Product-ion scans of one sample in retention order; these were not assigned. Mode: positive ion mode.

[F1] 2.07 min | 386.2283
386.2266,"100"|384.2241,"20"|384.1479,"18"|384.1346,"39"|343.1990,"18"|341.2235,"26"|340.2212,"50"|329.0292,"16"|324.1095,"18"|298.1128,"17"|256.1762,"15"|255.1402,"17"|254.1537,"19"|236.0647,"19"|196.0630,"20"|156.0735,"32"|142.0883,"20"|110.0705,"37"

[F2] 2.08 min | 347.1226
345.1366,"16"|275.1435,"14"|258.1120,"18"|256.0968,"14"|216.1030,"14"|204.1069,"14"|200.1388,"24"|186.1582,"15"|183.1160,"33"|168.0871,"17"|167.0820,"100"|155.1171,"29"|148.0685,"13"|143.1192,"18"|141.1012,"25"|139.0847,"20"|127.0847,"16"|110.0670,"15"

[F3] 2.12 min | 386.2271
386.2292,"100"|341.2169,"19"|340.2249,"57"|321.1310,"18"|303.1134,"15"|256.1776,"17"|228.1771,"29"|213.1213,"17"|207.1095,"19"|206.0859,"22"|201.0796,"18"|173.0898,"15"|167.0807,"17"|156.0768,"43"|135.0782,"15"|113.0742,"22"|112.0877,"17"|110.0710,"67"

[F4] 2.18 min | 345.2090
326.1404,"17"|299.1376,"12"|271.0946,"18"|258.1124,"17"|235.0995,"12"|215.1422,"12"|201.1205,"13"|186.1205,"39"|183.1148,"21"|178.0702,"16"|169.0968,"24"|167.1196,"16"|167.0795,"100"|155.1155,"25"|141.1015,"38"|140.0932,"13"|139.0848,"26"|136.0487,"13"

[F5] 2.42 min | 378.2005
378.2022,"13"|313.1342,"10"|286.0925,"21"|279.1317,"14"|246.0989,"25"|244.0827,"14"|230.0988,"15"|218.1024,"12"|217.0928,"31"|216.0878,"100"|196.0631,"10"|193.0466,"11"|192.1142,"14"|191.1206,"12"|191.0899,"11"|161.0994,"13"|155.1196,"10"|136.0731,"18"

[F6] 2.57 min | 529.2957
526.1864,"30"|514.1655,"27"|509.2075,"35"|349.1164,"28"|341.0594,"32"|340.1513,"26"|337.0948,"26"|294.1468,"28"|293.1575,"26"|257.1190,"27"|230.1119,"69"|217.1192,"50"|212.0993,"48"|187.1066,"100"|145.0488,"27"|143.1156,"37"|136.0737,"26"|129.1021,"31"

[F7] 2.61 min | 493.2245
493.2250,"100"|491.1999,"10"|477.1848,"9"|429.1590,"8"|327.1580,"11"|304.1438,"8"|300.1094,"14"|300.0735,"9"|296.1427,"8"|279.1152,"9"|257.1043,"8"|257.0780,"8"|247.1195,"9"|239.0784,"8"|230.0882,"9"|199.0952,"8"|175.1170,"9"|129.1000,"8"

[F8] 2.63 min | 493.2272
493.2243,"100"|475.2021,"9"|380.1871,"7"|317.1214,"7"|289.1416,"7"|283.1094,"7"|262.1105,"7"|257.1040,"8"|251.1396,"7"|235.0781,"7"|215.0788,"7"|213.0715,"8"|197.1277,"9"|182.0754,"8"|173.0559,"8"|158.0852,"7"|136.0794,"8"|110.0718,"8"

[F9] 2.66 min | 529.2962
527.2604,"30"|526.2260,"32"|315.1989,"28"|267.0997,"27"|257.1335,"28"|252.0902,"26"|245.1133,"29"|242.1182,"28"|217.1174,"61"|212.1047,"43"|189.0898,"34"|187.1075,"100"|186.1226,"34"|177.0700,"26"|173.0898,"26"|171.0742,"27"|155.0836,"29"|143.1159,"28"

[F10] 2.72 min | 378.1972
376.1746,"42"|336.1429,"33"|295.1989,"30"|273.1194,"27"|255.1371,"27"|243.0937,"28"|235.1425,"44"|215.1373,"100"|184.0676,"31"|170.0937,"43"|164.1107,"29"|139.0851,"31"|136.0736,"57"|129.1017,"40"|119.0512,"31"|110.0707,"32"|97.0310,"28"|91.0564,"41"

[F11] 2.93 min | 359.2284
299.0519,"43"|283.0582,"26"|243.0707,"27"|242.1464,"49"|242.0602,"28"|219.1465,"100"|202.1095,"29"|198.1126,"62"|183.1105,"34"|181.0978,"47"|176.0798,"26"|171.1106,"47"|163.0390,"49"|160.0751,"27"|143.1173,"60"|139.0353,"29"|120.0809,"37"|111.0452,"27"

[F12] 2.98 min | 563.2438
287.0527,"26"|275.0553,"23"|273.0754,"19"|264.1409,"20"|263.1376,"100"|257.0421,"23"|245.0822,"19"|231.0641,"20"|227.0706,"17"|201.1205,"26"|190.0793,"31"|173.0553,"21"|151.0371,"15"|147.0763,"15"|147.0432,"29"|145.0617,"16"|139.0403,"24"|136.0768,"25"

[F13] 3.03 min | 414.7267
357.2467,"21"|341.1436,"7"|270.1655,"6"|260.1925,"7"|229.1182,"7"|227.1012,"11"|211.1454,"11"|202.1262,"12"|201.1230,"100"|184.1006,"12"|183.1482,"40"|183.1118,"13"|181.0966,"9"|156.1014,"14"|147.1130,"18"|141.1010,"17"|130.0852,"10"|129.1015,"9"

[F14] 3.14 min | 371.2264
369.1782,"22"|369.1401,"33"|355.1438,"21"|328.1502,"22"|294.1157,"24"|268.1379,"23"|244.0941,"23"|215.1129,"30"|214.1060,"100"|206.1235,"23"|202.0768,"21"|196.1446,"25"|164.0682,"22"|157.1315,"24"|147.1075,"22"|140.0800,"26"|133.0858,"25"|122.0638,"28"

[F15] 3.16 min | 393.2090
393.2094,"100"|300.1067,"8"|279.1360,"4"|249.1597,"2"|246.1014,"5"|241.0919,"4"|240.0876,"10"|230.1038,"3"|218.1003,"2"|217.0880,"3"|216.0876,"19"|215.1154,"2"|203.0802,"2"|185.1666,"2"|167.0864,"2"|165.0605,"2"|136.0737,"4"|120.0802,"3"

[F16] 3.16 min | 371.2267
369.1487,"59"|324.1275,"98"|285.1418,"56"|283.0953,"52"|233.1286,"53"|230.0811,"60"|215.1071,"66"|214.1495,"64"|214.1090,"98"|208.0906,"68"|197.1302,"61"|164.0661,"58"|162.0950,"71"|162.0540,"100"|157.1336,"59"|150.0605,"57"|136.0775,"57"|129.0658,"58"

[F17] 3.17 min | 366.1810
322.1916,"12"|279.1328,"38"|240.1731,"11"|235.1141,"14"|217.1374,"11"|216.1091,"12"|209.1059,"27"|192.0744,"27"|187.0981,"23"|184.0960,"10"|181.1087,"14"|172.1149,"37"|169.1318,"15"|166.0612,"18"|138.0632,"12"|136.0797,"19"|110.0710,"100"|104.0538,"21"

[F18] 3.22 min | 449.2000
449.1998,"100"|447.2160,"7"|287.1109,"14"|268.0994,"9"|259.1467,"9"|245.0984,"9"|243.1277,"8"|238.1282,"7"|226.0849,"7"|213.0690,"10"|202.1277,"8"|201.1244,"34"|196.1086,"9"|165.0520,"8"|141.0654,"10"|136.0752,"20"|116.0708,"8"|110.0679,"8"

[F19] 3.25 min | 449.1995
449.1961,"100"|447.1705,"23"|355.1623,"13"|287.1112,"28"|261.1213,"15"|261.0797,"18"|236.1108,"15"|229.1165,"18"|219.1276,"17"|207.1165,"14"|201.1226,"24"|159.1136,"14"|159.0885,"17"|136.0749,"18"|134.0944,"14"|129.1035,"18"|120.0794,"27"|116.0701,"18"

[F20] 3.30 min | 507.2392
507.2389,"100"|505.2100,"8"|323.1715,"8"|316.1220,"7"|303.1370,"8"|301.0715,"6"|271.1106,"12"|256.1107,"10"|255.1146,"8"|244.0944,"7"|227.1408,"7"|215.1383,"7"|213.1274,"6"|213.1071,"10"|203.1056,"10"|136.0742,"13"|129.1005,"11"|120.0784,"14"

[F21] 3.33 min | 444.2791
442.1796,"49"|284.1591,"34"|250.1035,"33"|247.1158,"33"|229.1559,"37"|215.1430,"32"|214.1524,"32"|201.1001,"38"|200.1347,"47"|200.1006,"97"|187.1075,"33"|186.0854,"37"|183.0764,"74"|173.1271,"100"|171.1117,"40"|136.0742,"50"|129.1005,"59"|120.0811,"35"

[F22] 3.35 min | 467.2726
465.2146,"15"|349.1825,"10"|302.1204,"8"|294.1121,"9"|244.1624,"34"|244.0886,"9"|235.1419,"9"|209.0943,"8"|199.1439,"9"|193.0972,"13"|171.1508,"14"|166.0913,"9"|147.1149,"14"|136.0754,"100"|129.1017,"13"|129.0666,"9"|120.0824,"9"|119.0487,"9"

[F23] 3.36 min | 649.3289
346.1704,"23"|325.1897,"30"|315.1645,"28"|275.1325,"28"|258.1453,"25"|257.1270,"38"|240.1377,"42"|212.0995,"23"|204.0976,"71"|201.1188,"30"|187.0703,"100"|186.0864,"42"|173.1279,"22"|172.1098,"28"|170.0441,"44"|147.0762,"51"|130.0524,"60"|129.1021,"27"

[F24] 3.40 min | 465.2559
302.1604,"32"|298.1752,"11"|285.1334,"10"|280.1642,"9"|260.1391,"47"|257.1396,"39"|243.1120,"25"|216.1204,"17"|215.1172,"100"|201.0689,"21"|199.1070,"15"|187.1228,"22"|181.0960,"22"|176.1055,"13"|173.0735,"30"|156.0475,"67"|120.0807,"17"|110.0706,"10"

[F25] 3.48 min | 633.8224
632.2372,"8"|435.2365,"7"|371.1942,"9"|355.1747,"9"|338.1817,"8"|301.1578,"10"|300.1594,"24"|288.1540,"9"|288.1146,"10"|287.1149,"50"|272.1583,"8"|188.1086,"8"|187.1071,"100"|187.0721,"27"|183.1476,"8"|160.0819,"8"|159.0758,"23"|110.0717,"12"

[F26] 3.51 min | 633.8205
632.2250,"13"|632.1900,"23"|473.2232,"14"|347.1616,"14"|346.1226,"17"|301.1542,"19"|300.1541,"21"|294.1190,"14"|288.1474,"12"|288.1160,"31"|287.1116,"100"|273.0867,"13"|188.1084,"17"|187.1061,"82"|187.0713,"26"|159.0759,"37"|155.0679,"13"|110.0713,"25"

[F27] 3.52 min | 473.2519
471.2221,"31"|471.1926,"18"|303.1629,"20"|302.1602,"27"|282.1509,"18"|260.1394,"34"|230.0770,"27"|229.1541,"42"|216.1016,"22"|215.1186,"100"|203.1052,"20"|201.0660,"17"|173.1283,"18"|171.1101,"40"|156.0475,"62"|136.0752,"18"|120.0777,"22"|110.0699,"32"

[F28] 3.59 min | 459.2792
441.2380,"28"|331.0932,"13"|236.1294,"31"|229.1324,"12"|229.1192,"13"|228.1329,"14"|207.1184,"29"|206.1173,"100"|197.1289,"16"|177.1104,"21"|165.0543,"14"|149.0595,"17"|139.0398,"18"|136.0748,"12"|133.0869,"33"|129.1044,"15"|120.0789,"12"|107.0502,"15"

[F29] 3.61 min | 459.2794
457.1881,"38"|442.2512,"41"|331.0793,"38"|233.1135,"52"|212.0903,"30"|208.1013,"31"|207.1205,"37"|206.1163,"100"|201.1206,"62"|177.1122,"41"|173.1240,"38"|171.0764,"32"|165.0556,"31"|139.0401,"41"|134.0613,"39"|133.0853,"70"|112.1139,"31"|104.0532,"30"

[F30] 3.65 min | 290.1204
290.1200,"8"|271.1060,"6"|244.1179,"8"|243.1138,"15"|231.1067,"8"|230.1028,"54"|229.0967,"100"|228.0889,"4"|215.0831,"5"|213.1004,"9"|212.0955,"4"|188.0731,"5"|183.0915,"4"|139.0379,"10"|108.0433,"6"

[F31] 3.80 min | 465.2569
302.1614,"21"|298.1758,"11"|280.1653,"10"|260.1387,"44"|257.1397,"29"|243.1125,"25"|216.1206,"16"|215.1180,"100"|201.0691,"19"|199.1076,"14"|187.1228,"22"|181.0971,"19"|173.1277,"9"|173.0736,"34"|171.1126,"9"|156.0476,"74"|138.0655,"9"|110.0706,"11"

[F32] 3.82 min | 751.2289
751.2282,"100"|748.2087,"8"|733.2159,"9"|623.1531,"9"|599.2094,"9"|571.2401,"7"|471.2398,"9"|403.1307,"8"|283.1061,"8"|274.0839,"7"|223.1030,"8"|205.1217,"7"|173.0712,"9"|153.0179,"12"|137.0724,"8"|124.0905,"7"|123.0799,"7"|122.0714,"53"

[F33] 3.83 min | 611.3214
609.3026,"100"|609.2383,"48"|378.1252,"43"|364.1693,"28"|257.1319,"29"|255.1461,"39"|251.1037,"29"|227.1351,"29"|201.1248,"35"|198.0779,"35"|192.0675,"31"|185.0907,"30"|172.0722,"31"|170.0623,"28"|159.0927,"28"|136.0747,"28"|120.0801,"62"|95.0480,"27"

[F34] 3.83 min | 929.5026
929.5000,"100"|927.4048,"13"|765.4068,"17"|628.3423,"21"|611.3149,"19"|498.2376,"25"|480.2288,"14"|303.1667,"15"|302.1573,"28"|292.1236,"18"|285.1891,"19"|285.1281,"20"|260.1405,"16"|257.1331,"15"|215.1178,"28"|191.0922,"22"|159.0721,"21"|155.0673,"37"

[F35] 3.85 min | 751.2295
751.2277,"100"|748.3812,"10"|748.2997,"12"|733.2162,"8"|599.2076,"17"|435.1425,"11"|272.1753,"9"|215.1318,"8"|215.1252,"9"|214.1548,"8"|213.1179,"8"|201.1182,"10"|200.1436,"9"|187.1051,"8"|185.1660,"8"|153.0165,"28"|136.0754,"10"|122.0706,"54"

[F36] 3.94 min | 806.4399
806.4450,"100"|588.3152,"52"|560.3142,"41"|546.2818,"51"|517.2766,"58"|489.2817,"48"|472.2524,"37"|418.2395,"40"|404.1911,"56"|401.2199,"42"|328.1616,"93"|318.1806,"59"|300.1628,"40"|261.1575,"39"|257.1253,"79"|233.1630,"48"|229.1243,"41"|155.0692,"41"

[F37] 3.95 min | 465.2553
302.1568,"28"|298.1189,"25"|280.1638,"34"|278.1412,"28"|260.1383,"75"|257.1383,"50"|235.0943,"29"|222.1232,"27"|221.0944,"25"|217.0807,"25"|215.1166,"100"|201.1236,"28"|173.1293,"40"|173.0733,"57"|166.0861,"31"|156.0488,"63"|136.0760,"26"|120.0815,"50"

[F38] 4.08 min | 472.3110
470.1928,"38"|296.0811,"27"|285.1250,"27"|263.0876,"27"|258.1103,"29"|247.1105,"27"|243.1362,"60"|241.0764,"27"|220.1400,"33"|215.1379,"75"|197.1274,"57"|189.1210,"40"|187.1094,"40"|185.1670,"29"|185.1285,"100"|157.1334,"34"|143.1173,"27"|136.0748,"42"

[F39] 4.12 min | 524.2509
522.2039,"11"|322.1768,"11"|302.1470,"17"|223.1055,"49"|205.0836,"11"|204.0870,"13"|203.0833,"75"|200.1375,"12"|177.0972,"17"|175.0892,"100"|171.1110,"9"|166.0867,"26"|157.0970,"18"|136.0722,"10"|131.0490,"12"|130.0681,"12"|120.0804,"13"|104.0529,"12"

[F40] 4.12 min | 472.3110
470.2227,"20"|454.1749,"19"|341.2189,"17"|273.0826,"20"|245.1796,"20"|242.1499,"23"|228.1335,"100"|225.1237,"16"|220.1423,"17"|215.1423,"29"|214.1514,"18"|211.1002,"28"|200.1379,"17"|197.1269,"27"|194.0807,"20"|149.0629,"16"|129.1005,"18"|117.1032,"48"

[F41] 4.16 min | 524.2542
522.1736,"22"|521.2673,"28"|322.1709,"26"|302.1496,"22"|223.1095,"25"|215.1380,"23"|203.0828,"100"|201.1206,"22"|191.0742,"23"|187.1059,"37"|175.0901,"71"|166.0871,"39"|139.0411,"23"|136.0752,"40"|130.0657,"22"|120.0821,"37"|110.0700,"27"|104.0522,"31"

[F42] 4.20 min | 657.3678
657.3685,"100"|655.2828,"7"|654.3436,"6"|449.1369,"5"|412.1419,"6"|358.1291,"6"|303.1668,"7"|287.1304,"5"|251.1027,"5"|220.0914,"5"|215.1061,"5"|200.1056,"5"|182.0817,"8"|179.0297,"7"|169.1331,"5"|159.0935,"7"|147.0828,"5"|120.0811,"5"

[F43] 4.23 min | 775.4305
775.4303,"100"|773.3445,"3"|773.2884,"3"|772.3883,"3"|646.2825,"2"|639.2947,"2"|581.2045,"3"|431.1831,"2"|403.1809,"3"|362.1814,"3"|359.1563,"3"|319.1414,"2"|285.1654,"3"|283.2097,"2"|244.1233,"3"|182.0784,"5"|155.0687,"2"|120.0822,"4"

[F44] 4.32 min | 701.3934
701.3935,"100"|699.3112,"12"|698.3401,"8"|686.3033,"7"|683.2435,"6"|656.2533,"8"|538.2179,"6"|432.2583,"6"|303.1679,"10"|291.1174,"7"|283.0765,"6"|276.1342,"6"|270.1157,"6"|243.0887,"18"|229.1495,"9"|179.0808,"6"|159.0916,"6"|157.1326,"6"

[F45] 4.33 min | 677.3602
677.3588,"100"|472.2172,"28"|410.2375,"27"|398.2411,"35"|387.1993,"37"|381.2121,"28"|342.1731,"39"|331.1457,"32"|319.1399,"51"|285.1535,"49"|284.1954,"30"|243.0836,"44"|228.1326,"50"|223.1073,"32"|205.0946,"41"|177.1010,"27"|172.0714,"53"|120.0796,"42"

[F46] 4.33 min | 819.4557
819.4561,"100"|816.3810,"6"|816.3190,"4"|581.1468,"3"|532.1458,"4"|434.1711,"4"|413.1511,"3"|406.1413,"3"|400.1255,"3"|369.0848,"4"|307.1144,"3"|264.1427,"3"|244.0917,"4"|231.0649,"4"|229.1574,"5"|199.1449,"4"|155.0693,"4"|107.0453,"4"

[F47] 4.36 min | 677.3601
677.3643,"70"|675.2426,"37"|444.2159,"41"|398.2350,"35"|394.1700,"27"|353.2134,"28"|342.1726,"43"|319.1428,"40"|284.1930,"48"|273.1548,"35"|243.0905,"35"|228.1344,"42"|223.1059,"29"|183.1115,"29"|172.0691,"68"|171.1122,"53"|143.1163,"40"|120.0816,"100"

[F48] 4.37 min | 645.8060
397.1993,"12"|370.1411,"12"|317.1606,"11"|316.1492,"28"|298.1395,"64"|230.1128,"25"|227.1003,"18"|216.1361,"15"|216.1047,"16"|215.1379,"21"|215.1023,"45"|187.1067,"100"|186.1042,"13"|173.1274,"25"|171.0595,"23"|155.0689,"13"|126.0358,"13"|119.0810,"10"

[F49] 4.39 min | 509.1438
507.2430,"62"|506.1851,"27"|492.2080,"27"|388.1592,"26"|366.1653,"36"|271.0947,"23"|209.0938,"25"|202.0822,"24"|192.1005,"30"|187.1087,"27"|185.0742,"29"|181.0419,"25"|179.0324,"100"|166.0856,"44"|165.0587,"23"|163.0737,"28"|131.0464,"23"|120.0779,"32"

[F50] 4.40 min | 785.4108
785.4104,"100"|783.3178,"11"|467.1866,"7"|433.1515,"6"|361.1071,"7"|317.1034,"7"|316.1420,"7"|303.1718,"6"|271.1036,"6"|244.0893,"8"|243.0853,"9"|229.1500,"6"|216.1071,"6"|201.1222,"9"|187.1069,"9"|163.0815,"7"|155.0724,"6"|136.0727,"7"

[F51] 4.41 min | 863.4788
863.4827,"100"|859.3594,"3"|538.2200,"3"|351.0999,"2"|317.1706,"2"|303.1635,"3"|288.1166,"2"|270.1393,"3"|215.1390,"2"|188.0875,"2"|183.0758,"4"|178.1197,"3"|177.1106,"3"|173.0743,"2"|171.1139,"3"|155.0683,"3"|134.0900,"3"|133.0840,"5"

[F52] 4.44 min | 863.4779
863.4805,"100"|860.3958,"11"|396.1548,"11"|375.1506,"8"|374.1589,"8"|356.1484,"9"|350.1767,"10"|343.1146,"8"|338.1117,"8"|306.1555,"8"|301.1641,"11"|293.0795,"7"|279.1706,"8"|237.1363,"8"|215.1418,"8"|205.0967,"10"|155.0700,"11"|120.0764,"8"

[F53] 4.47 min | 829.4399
829.4371,"100"|827.3521,"3"|827.2859,"3"|797.8972,"3"|566.1927,"3"|473.2097,"3"|412.1924,"3"|392.1743,"3"|369.1005,"3"|333.1649,"3"|305.1411,"3"|251.1708,"3"|243.1430,"3"|229.1553,"5"|203.1084,"3"|201.0597,"3"|159.0625,"3"|155.0710,"5"

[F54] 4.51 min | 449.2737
447.1772,"31"|319.1423,"17"|303.1655,"30"|290.1329,"24"|256.0898,"18"|239.0863,"17"|206.0834,"19"|189.0698,"19"|185.1261,"22"|181.1029,"25"|180.1019,"100"|170.0521,"20"|163.0386,"17"|162.0932,"18"|157.1331,"33"|120.0780,"30"|116.0714,"19"|110.0700,"17"

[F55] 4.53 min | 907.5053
907.5086,"100"|905.4630,"12"|904.4411,"12"|544.2301,"12"|510.2509,"13"|435.1929,"12"|435.1031,"14"|434.1846,"13"|407.1228,"13"|380.1413,"13"|213.1095,"13"|205.1040,"12"|182.0778,"12"|166.0852,"12"|159.0864,"12"|155.0680,"17"|141.0585,"14"|134.0842,"14"

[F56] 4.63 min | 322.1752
322.1765,"12"|309.0865,"5"|308.0872,"18"|307.0823,"100"|279.0911,"9"|276.1237,"4"|275.0402,"5"|247.1335,"5"|231.1272,"5"|205.1082,"7"|204.0642,"5"|189.0970,"6"|180.1008,"5"|179.1164,"13"|137.0672,"5"|136.0721,"7"|134.0599,"5"|111.0550,"22"

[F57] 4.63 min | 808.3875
531.2551,"19"|530.2590,"68"|432.1932,"18"|431.1897,"100"|403.1946,"17"|383.1940,"20"|378.2011,"15"|360.1549,"28"|280.1392,"24"|279.1333,"100"|268.1635,"68"|263.0998,"18"|240.1667,"32"|235.1063,"14"|229.1538,"29"|169.0968,"62"|155.0674,"22"|141.1020,"14"

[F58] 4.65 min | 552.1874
552.1837,"100"|517.1527,"14"|301.1057,"25"|271.0950,"33"|267.0852,"12"|222.0755,"47"|206.0512,"14"|205.0497,"72"|204.0642,"26"|197.1307,"15"|180.0740,"14"|179.0703,"22"|177.1028,"13"|163.0736,"15"|137.0590,"19"|136.0752,"12"|131.0504,"13"|120.0806,"21"

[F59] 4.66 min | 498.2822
496.2069,"87"|481.2734,"71"|437.2337,"82"|393.2072,"99"|284.0888,"57"|269.1165,"72"|225.1959,"57"|220.0954,"59"|197.0906,"69"|196.0908,"62"|180.1015,"80"|179.1090,"56"|177.1137,"81"|153.0195,"67"|137.0544,"59"|136.0743,"89"|133.0838,"79"|120.0810,"100"

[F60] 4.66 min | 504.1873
502.2599,"14"|273.1331,"18"|271.0877,"10"|231.0661,"10"|213.1300,"9"|197.1257,"15"|187.1445,"11"|180.1040,"23"|178.0577,"22"|177.0533,"100"|173.1287,"14"|159.0916,"13"|152.1058,"11"|145.0281,"26"|142.0591,"11"|137.0589,"52"|120.0795,"10"|109.1028,"10"

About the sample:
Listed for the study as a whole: Homo sapiens, Rattus norvegicus
Instrument: maXis
Preparation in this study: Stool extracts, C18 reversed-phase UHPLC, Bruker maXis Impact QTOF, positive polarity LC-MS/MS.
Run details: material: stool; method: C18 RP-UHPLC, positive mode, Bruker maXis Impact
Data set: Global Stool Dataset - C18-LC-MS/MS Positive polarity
